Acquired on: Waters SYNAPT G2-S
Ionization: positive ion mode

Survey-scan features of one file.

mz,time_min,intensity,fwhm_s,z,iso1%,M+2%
124.9758,0.30,2.5e2,16,-,-,-
228.8839,0.51,3.4e2,23,-,-,-
148.0441,0.91,1.6e3,15,-,-,-
118.0527,0.91,8.2e2,20,-,-,-
131.9304,0.99,1.8e3,20,-,-,-
163.9701,0.99,1.4e3,24,-,-,-
181.0102,0.99,1.3e3,17,-,-,-
186.9678,0.99,3.1e2,52,-,-,-
154.9669,1.05,2.0e3,37,-,-,-
113.9402,1.05,1.9e3,25,-,-,-
174.9922,1.05,1.7e3,20,-,-,-
295.0662,1.05,1.6e3,17,-,-,-
136.9318,1.05,1.2e3,37,-,-,-
265.9729,1.05,9.9e2,12,-,-,-
300.0068,1.05,9.0e2,20,-,-,-
173.9611,1.05,9.0e2,25,-,-,-
197.9611,1.05,8.7e2,20,-,-,-
538.1274,1.05,8.0e2,20,-,-,-
139.9565,1.05,7.7e2,20,-,-,-
167.9747,1.05,7.3e2,28,-,-,-
265.0240,1.05,6.9e2,57,-,-,-
210.9598,1.05,5.7e2,24,-,-,-
153.9117,1.05,5.0e2,40,-,-,-
187.9772,1.05,3.7e2,37,-,-,-
207.9683,1.11,2.0e3,15,-,-,-
275.5673,1.11,1.7e3,24,-,-,-
100.9913,1.11,1.5e3,15,-,-,-
154.0251,1.11,1.4e3,20,-,-,-
298.5707,1.11,1.3e3,28,-,-,-
193.9302,1.11,1.1e3,20,-,-,-
138.9717,1.11,9.8e2,12,-,-,-
245.0603,1.11,7.1e2,28,-,-,-
435.0573,1.11,6.3e2,24,-,-,-
175.0249,1.11,6.1e2,20,-,-,-
167.9620,1.11,4.8e2,24,-,-,-
144.9580,1.11,3.6e2,28,-,-,-
358.0091,1.19,2.0e3,17,-,-,-
289.0410,1.19,1.6e3,17,-,-,-
298.9956,1.19,1.5e3,17,-,-,-
240.1098,1.19,1.3e3,17,-,-,-
